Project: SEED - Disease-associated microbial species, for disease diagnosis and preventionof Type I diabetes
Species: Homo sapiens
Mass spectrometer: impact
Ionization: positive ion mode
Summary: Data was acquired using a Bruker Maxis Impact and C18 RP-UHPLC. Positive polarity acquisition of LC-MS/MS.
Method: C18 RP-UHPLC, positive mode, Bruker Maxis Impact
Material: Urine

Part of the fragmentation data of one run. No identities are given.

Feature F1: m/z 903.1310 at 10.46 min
903.132; 999
901.623; 29
737.509; 7
679.463; 9
621.423; 8
563.376; 7
505.340; 9
186.127; 7

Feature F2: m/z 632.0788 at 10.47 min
611.087; 43
610.755; 94
610.423; 292
610.376; 31
610.086; 644
609.754; 999
609.417; 933
609.324; 38
609.220; 22
609.078; 29
608.753; 25
226.954; 298
158.966; 168
90.977; 47

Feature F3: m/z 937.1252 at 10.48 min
905.140; 23
904.635; 86
904.133; 209
903.633; 454
903.132; 879
902.630; 999

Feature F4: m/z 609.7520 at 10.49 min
609.752; 999
563.380; 5
447.299; 7
389.255; 5

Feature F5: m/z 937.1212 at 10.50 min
904.637; 70
904.135; 206
903.633; 456
903.131; 857
902.630; 999

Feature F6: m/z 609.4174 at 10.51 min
609.417; 999
505.339; 6
447.297; 7

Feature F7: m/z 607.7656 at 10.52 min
563.379; 581
505.338; 682
496.332; 490
467.315; 293
447.297; 999
438.292; 748
409.269; 557
389.253; 659
380.250; 515
331.214; 334
265.966; 302
175.135; 261
129.990; 281
117.093; 278

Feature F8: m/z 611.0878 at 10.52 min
609.418; 999

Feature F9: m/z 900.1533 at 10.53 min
896.622; 354
875.944; 332
853.590; 436
796.554; 318
795.545; 875
738.514; 457
737.506; 938
680.467; 362
679.464; 999
622.422; 393
621.421; 886
563.381; 955
505.336; 921
447.295; 873
389.254; 526
226.954; 320
215.147; 489
186.126; 785
175.136; 437
157.124; 344
157.106; 398
117.093; 517

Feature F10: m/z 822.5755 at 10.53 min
822.575; 999
820.911; 19
820.801; 16
820.555; 38
820.309; 33
820.236; 37
820.064; 40
819.906; 30
819.812; 48
819.687; 17
819.562; 33
818.904; 19
809.053; 17
805.560; 16
803.560; 52
803.227; 54
802.891; 59
802.551; 16
802.299; 22
621.420; 17
496.332; 25
226.955; 27

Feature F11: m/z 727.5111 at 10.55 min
727.513; 999
725.833; 28
725.600; 15
725.499; 43
725.252; 16
725.175; 18
724.895; 20
724.843; 22
724.744; 29
724.505; 24
724.446; 21
724.252; 39
723.989; 22
713.269; 16
710.989; 18
710.489; 20
710.244; 20
709.982; 31
317.213; 17
226.953; 43
216.925; 29
158.966; 21

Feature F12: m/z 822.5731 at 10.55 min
822.575; 999
821.056; 17
820.902; 19
820.559; 44
820.296; 28
820.222; 19
820.064; 46
819.906; 30
819.822; 31
819.562; 33
818.895; 23
808.542; 19
805.542; 18
805.296; 20
805.049; 18
803.559; 33
803.227; 41
802.895; 66
802.043; 19
438.293; 19
226.955; 32
186.128; 16

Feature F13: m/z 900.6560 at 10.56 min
897.611; 384
897.353; 337
875.609; 316
853.592; 536
795.545; 940
738.508; 336
737.502; 818
679.467; 924
622.419; 346
621.421; 878
563.381; 971
505.338; 999
447.297; 823
389.255; 571
226.956; 406
215.148; 300
186.127; 558
175.135; 564
157.124; 426
157.105; 418
117.092; 505
99.082; 398

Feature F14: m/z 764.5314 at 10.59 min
764.531; 999
762.517; 47
761.774; 73
761.523; 120
761.272; 104
761.197; 45
761.030; 36
747.011; 56
746.765; 66
746.520; 39
746.185; 63
745.848; 134
745.517; 269
745.181; 409
744.846; 361
728.508; 58
728.019; 109
727.513; 127
352.899; 41
226.954; 103
216.923; 36
158.967; 36

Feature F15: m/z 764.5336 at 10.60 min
764.532; 999
762.871; 35
762.195; 28
762.022; 34
761.766; 40
761.525; 84
761.275; 72
761.198; 28
761.011; 54
760.868; 34
746.765; 71
746.514; 43
746.191; 48
745.855; 108
745.519; 167
745.185; 314
744.851; 256
728.513; 36
728.010; 62
727.508; 82
226.954; 128
216.924; 40

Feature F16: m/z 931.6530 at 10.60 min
931.652; 999
930.141; 14
929.974; 17
929.648; 33
929.304; 49
928.977; 22
928.661; 11
928.607; 14
927.632; 16
927.577; 11
907.612; 10
904.129; 22
903.638; 83
903.131; 208
902.632; 297
853.582; 12
737.501; 11
679.475; 12
563.376; 12
226.953; 31
158.962; 13
117.092; 16

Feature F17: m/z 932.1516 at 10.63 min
932.152; 999
930.640; 74
930.565; 11
930.167; 10
929.638; 16
928.971; 9
928.631; 13
904.151; 16
903.633; 47
903.133; 87
902.632; 91
795.553; 10
737.510; 10
679.462; 12
621.405; 9
563.374; 11
505.339; 8
447.302; 9
233.175; 9
226.955; 13
157.126; 8
157.106; 8

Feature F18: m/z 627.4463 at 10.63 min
625.338; 153
621.422; 351
609.742; 152
609.414; 537
563.382; 244
505.338; 227
496.340; 216
467.815; 225
467.306; 138
447.294; 284
409.266; 270
389.258; 228
380.246; 189
226.954; 999
218.922; 213
216.925; 691
158.967; 523
117.093; 229
90.977; 175

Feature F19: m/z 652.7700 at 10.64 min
652.775; 144
630.443; 31
630.102; 50
629.767; 77
629.434; 306
629.101; 559
629.003; 28
628.764; 604
628.429; 57
628.093; 39
339.114; 37
338.110; 212
337.108; 999
226.954; 68
158.965; 34

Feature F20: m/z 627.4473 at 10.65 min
625.823; 244
625.394; 266
622.435; 476
621.416; 618
609.416; 363
564.383; 249
563.375; 433
525.355; 254
505.339; 339
496.333; 279
447.297; 703
438.295; 376
409.775; 296
409.271; 683
389.255; 593
380.250; 350
352.899; 251
331.210; 317
226.954; 999
216.925; 633
158.966; 573
90.979; 380

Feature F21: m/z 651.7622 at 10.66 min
649.442; 26
630.101; 61
629.765; 176
629.434; 476
629.100; 616
628.764; 613
628.429; 29
628.093; 38
339.110; 26
338.111; 151
337.107; 999
226.954; 57
158.968; 25

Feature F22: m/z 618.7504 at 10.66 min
618.750; 999
615.442; 74
603.759; 64
603.407; 71
558.018; 124
540.011; 188
505.338; 115
496.845; 72
467.312; 130
447.294; 112
438.293; 135
409.275; 79
393.965; 80
389.252; 84
380.248; 101
351.228; 105
226.952; 119
175.133; 64
158.967; 125
129.988; 66
117.089; 82
90.977; 90

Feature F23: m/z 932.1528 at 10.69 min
932.152; 999
930.641; 31
929.650; 7
795.549; 8
737.505; 7
679.461; 10
621.420; 11
563.379; 8
505.339; 7
447.299; 6
389.256; 6
186.127; 8

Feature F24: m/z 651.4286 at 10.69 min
648.444; 22
630.436; 27
630.102; 71
629.767; 267
629.434; 598
629.100; 999
628.766; 829
628.090; 24
338.110; 110
337.108; 487
226.957; 31
158.966; 23

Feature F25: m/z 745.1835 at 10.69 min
745.184; 999
743.509; 41
743.381; 20
743.255; 53
743.012; 37
742.907; 31
742.836; 16
742.761; 23
742.506; 47
741.998; 20
741.847; 21
741.506; 31
621.420; 19
554.377; 16
525.356; 16
438.293; 29
409.269; 20
311.299; 48
265.967; 38
226.954; 48
158.966; 18
129.990; 21

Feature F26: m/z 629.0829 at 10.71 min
629.082; 999
621.408; 5
563.365; 6
505.325; 7
447.284; 6

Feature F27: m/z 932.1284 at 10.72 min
932.127; 999
930.618; 19
737.487; 8
679.445; 8
621.402; 6
563.363; 6
505.324; 6
447.284; 6
157.120; 6

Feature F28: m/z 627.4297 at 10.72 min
622.405; 367
621.402; 968
563.366; 706
525.845; 290
525.343; 301
505.320; 470
496.319; 414
467.806; 313
467.301; 475
447.284; 999
438.281; 563
409.259; 525
389.245; 728
380.239; 383
331.199; 357
226.948; 597
216.918; 441
158.963; 453
117.090; 323

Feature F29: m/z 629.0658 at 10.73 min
629.066; 999
621.389; 7
505.310; 5
447.270; 6
389.235; 5

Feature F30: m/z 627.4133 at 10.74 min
622.392; 364
621.389; 999
563.353; 803
525.325; 396
505.309; 847
496.305; 475
467.795; 325
467.286; 702
447.271; 919
438.769; 366
438.267; 694
409.754; 350
409.250; 481
389.235; 811
380.226; 576
371.222; 400
331.192; 341
226.940; 725
216.914; 364
175.126; 350
158.957; 344

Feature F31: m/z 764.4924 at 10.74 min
764.490; 999
762.977; 13
762.813; 11
762.473; 22
761.730; 21
761.476; 37
761.230; 30
760.969; 10
750.473; 14
746.965; 17
746.719; 23
746.469; 21
745.476; 29
745.143; 39
744.811; 29
744.471; 13
641.907; 11
621.384; 10
467.287; 22
438.266; 14
389.228; 11
226.942; 40

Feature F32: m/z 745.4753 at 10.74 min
745.479; 999
743.970; 59
743.847; 48
743.552; 38
743.474; 151
743.331; 41
743.223; 101
742.971; 107
742.717; 128
742.467; 90
741.811; 44
629.390; 37
629.068; 40
554.347; 43
438.264; 44
311.280; 163
265.952; 58
226.944; 102

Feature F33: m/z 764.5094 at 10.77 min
764.512; 999
762.887; 14
762.852; 14
762.508; 19
762.180; 14
761.753; 16
761.496; 38
761.250; 15
761.178; 11
760.994; 16
746.993; 15
746.740; 31
746.484; 11
745.494; 11
745.166; 32
744.832; 17
525.337; 12
496.320; 15
467.297; 12
226.948; 35
216.918; 14
158.961; 12

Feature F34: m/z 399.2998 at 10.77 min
399.301; 999
397.286; 56
337.098; 32
261.100; 25
129.988; 42

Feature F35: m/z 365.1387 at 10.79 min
365.139; 999
243.102; 37
226.953; 150
163.079; 31
161.022; 34
158.966; 416
105.036; 40
90.977; 598

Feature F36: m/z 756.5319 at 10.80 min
756.532; 999
755.007; 25
754.852; 40
754.761; 26
754.711; 25
754.627; 41
754.500; 33
754.303; 26
754.259; 28
754.007; 52
753.892; 33
753.849; 24
753.755; 41
753.626; 71
753.525; 53
752.642; 23
738.510; 33
736.504; 36
438.292; 29
352.900; 24
226.953; 68
216.923; 30

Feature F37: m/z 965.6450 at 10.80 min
963.339; 20
963.007; 27
962.685; 30
962.654; 27
962.180; 56
961.672; 70
934.144; 22
933.659; 121
933.155; 286
932.654; 700
932.152; 999
931.649; 929
420.887; 22
362.929; 24
226.955; 68

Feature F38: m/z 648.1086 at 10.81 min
648.112; 754
630.102; 33
629.767; 154
629.435; 462
629.100; 865
628.765; 999
628.430; 22
338.112; 85
337.108; 484
226.955; 40

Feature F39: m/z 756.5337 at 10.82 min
756.536; 999
754.908; 22
754.849; 32
754.749; 32
754.697; 24
754.634; 32
754.510; 81
754.291; 46
754.174; 33
754.019; 41
753.774; 47
753.629; 73
753.509; 58
753.242; 26
739.506; 30
554.376; 29
467.311; 27
447.298; 25
380.249; 24
226.956; 44
216.923; 37
117.093; 26

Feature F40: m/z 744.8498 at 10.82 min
744.851; 999
743.250; 181
742.994; 107
742.763; 107
742.506; 242
742.006; 67
741.763; 67
741.517; 139
728.484; 60
710.243; 60
709.981; 75
463.358; 84
311.297; 250
268.963; 64
265.963; 237
226.953; 258
197.978; 74
158.968; 76

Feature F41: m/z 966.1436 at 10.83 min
963.337; 39
963.176; 26
962.679; 64
962.178; 47
961.672; 29
933.653; 72
933.153; 280
933.062; 21
932.655; 462
932.313; 20
932.150; 907
931.976; 22
931.649; 999
488.871; 22
420.888; 34
226.954; 56

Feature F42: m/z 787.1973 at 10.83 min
785.526; 116
785.205; 97
784.541; 124
784.041; 107
783.866; 75
783.783; 73
783.534; 109
769.279; 88
769.023; 130
768.773; 80
768.524; 92
765.536; 109
765.200; 343
764.864; 681
764.530; 999
764.197; 939
757.532; 57
757.031; 68
756.534; 64
623.558; 55
226.953; 98
187.038; 444

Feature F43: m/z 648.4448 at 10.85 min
648.446; 999
630.101; 18
629.769; 51
629.430; 108
629.099; 207
629.009; 8
628.764; 256
628.604; 7
621.417; 7
563.378; 7
467.307; 11
447.295; 7
438.288; 7
409.272; 7
338.112; 24
337.108; 207
226.953; 13
158.969; 7

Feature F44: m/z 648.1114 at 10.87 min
648.112; 999
630.108; 8
629.771; 15
629.435; 47
629.100; 83
628.765; 97
621.423; 8
505.337; 8
467.313; 10
438.293; 8
409.270; 11
389.251; 6
338.109; 14
337.107; 119
313.204; 6
226.955; 9

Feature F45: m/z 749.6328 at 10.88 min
749.629; 999
748.107; 16
747.922; 18
747.772; 28
747.628; 51
747.516; 77
747.259; 95
747.182; 18
747.009; 132
746.852; 30
746.761; 196
746.619; 15
746.511; 153
746.188; 40
745.861; 32
735.751; 18
735.502; 22
711.383; 15
709.392; 17
270.979; 16
226.954; 36
158.970; 23

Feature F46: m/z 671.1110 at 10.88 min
669.587; 24
669.448; 31
669.341; 38
668.463; 26
667.575; 43
667.452; 26
649.453; 118
649.114; 225
648.784; 599
648.448; 999
648.110; 884
647.780; 66
647.436; 55
629.778; 28
629.435; 33
628.763; 40
345.194; 35
265.965; 79
226.953; 98
197.978; 29
158.967; 52
129.989; 61

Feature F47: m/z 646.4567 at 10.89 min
643.832; 111
643.218; 95
629.095; 361
628.761; 464
621.423; 160
505.333; 144
496.332; 105
467.311; 158
447.291; 196
438.292; 111
409.778; 107
409.268; 110
389.249; 150
380.248; 109
337.107; 999
226.953; 129
158.965; 99

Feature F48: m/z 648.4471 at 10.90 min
648.447; 999
629.768; 7
629.437; 13
629.096; 25
628.766; 24
563.380; 5
505.340; 7
447.297; 11
438.293; 6
409.267; 8
389.256; 7
380.248; 7
338.112; 8
337.108; 62

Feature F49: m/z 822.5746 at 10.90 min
822.574; 999
820.572; 23
820.307; 15
820.239; 11
820.055; 17
819.887; 10
819.812; 12
819.562; 18
819.224; 14
818.887; 12
805.800; 9
805.557; 10
805.306; 9
764.198; 10
612.417; 10
583.897; 9
554.383; 12
525.354; 10
438.795; 11
438.293; 10
409.275; 9
226.954; 12

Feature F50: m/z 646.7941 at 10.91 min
643.573; 117
629.104; 130
628.766; 298
621.417; 191
563.381; 226
505.336; 201
496.335; 163
467.314; 173
447.294; 291
438.790; 107
438.291; 254
409.268; 184
389.255; 226
380.253; 118
337.108; 999
313.198; 112
226.952; 144

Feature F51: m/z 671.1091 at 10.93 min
649.788; 51
649.447; 107
649.115; 316
648.783; 757
648.447; 999
648.111; 854
647.776; 48
647.431; 26
265.962; 26
226.953; 48

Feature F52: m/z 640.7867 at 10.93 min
639.096; 344
638.766; 702
638.610; 99
638.432; 999
638.358; 72
638.097; 950
563.377; 65
554.373; 67
496.332; 65
467.314; 110
447.296; 166
438.790; 92
438.290; 168
409.271; 96
389.255; 89
380.249; 87
371.247; 87
313.202; 86
226.956; 97
186.125; 104
158.966; 79
157.105; 74

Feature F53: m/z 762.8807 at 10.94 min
761.270; 646
761.208; 379
761.019; 530
760.859; 442
760.518; 602
760.304; 335
760.265; 352
760.010; 396
759.858; 306
759.506; 450
747.006; 513
746.763; 727
746.506; 439
496.832; 366
496.333; 431
467.311; 389
438.289; 351
409.269; 398
226.954; 999
216.923; 706

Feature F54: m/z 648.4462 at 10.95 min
648.446; 999
621.422; 6
447.296; 5
337.107; 18

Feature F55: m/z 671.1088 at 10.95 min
669.451; 20
649.783; 34
649.450; 130
649.117; 366
648.782; 699
648.448; 981
648.113; 999
647.776; 28
647.441; 28
265.963; 29
226.955; 29

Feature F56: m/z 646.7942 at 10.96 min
621.422; 371
563.372; 290
525.350; 249
505.339; 378
496.834; 216
496.335; 209
467.811; 221
467.309; 430
447.297; 586
438.792; 216
438.295; 357
409.270; 501
389.254; 385
380.753; 194
380.252; 280
337.108; 999
186.125; 215

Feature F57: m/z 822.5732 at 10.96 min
822.573; 999
820.897; 13
820.789; 12
820.553; 15
820.317; 8
820.236; 16
820.058; 18
819.897; 10
819.800; 16
819.557; 28
819.229; 15
819.072; 8
818.902; 9
805.791; 8
795.542; 8
764.204; 8
554.378; 13
525.355; 10
496.335; 9
467.309; 10
438.291; 12
226.952; 10

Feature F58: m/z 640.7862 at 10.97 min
639.097; 273
638.769; 902
638.430; 999
638.095; 904
563.376; 132
554.377; 103
525.354; 126
505.341; 165
496.334; 143
467.814; 150
467.314; 270
447.295; 315
438.796; 199
438.295; 287
409.269; 220
389.254; 222
380.757; 126
380.251; 282
351.225; 138
226.953; 141
175.136; 114
117.092; 100

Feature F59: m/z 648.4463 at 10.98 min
648.446; 999
621.420; 6
563.379; 5
505.338; 5
447.296; 6
438.293; 6
389.255; 6
337.107; 16

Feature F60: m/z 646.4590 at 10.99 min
621.422; 979
564.385; 336
563.373; 982
525.353; 352
506.342; 407
505.335; 858
496.333; 656
467.812; 424
467.311; 721
448.297; 324
447.295; 999
438.792; 348
438.291; 723
409.768; 440
409.271; 826
389.255; 959
380.252; 530
371.242; 353
337.109; 913
313.202; 359
175.134; 420

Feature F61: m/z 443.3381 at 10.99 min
443.339; 999
441.359; 31
441.317; 38
440.514; 56
389.175; 91
333.106; 38
315.100; 38
259.036; 50
179.072; 75
159.021; 30
158.963; 48

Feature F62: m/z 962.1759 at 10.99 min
962.176; 219
960.672; 999

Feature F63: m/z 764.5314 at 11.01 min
764.530; 999
762.863; 9
762.521; 13
761.781; 7
761.513; 15
761.263; 9
761.015; 6
747.250; 7
746.760; 13
746.509; 13
744.522; 7
737.503; 8
554.374; 7
496.840; 9
496.339; 9
467.309; 11
447.294; 11
438.293; 14
409.269; 8
380.250; 8
226.952; 15
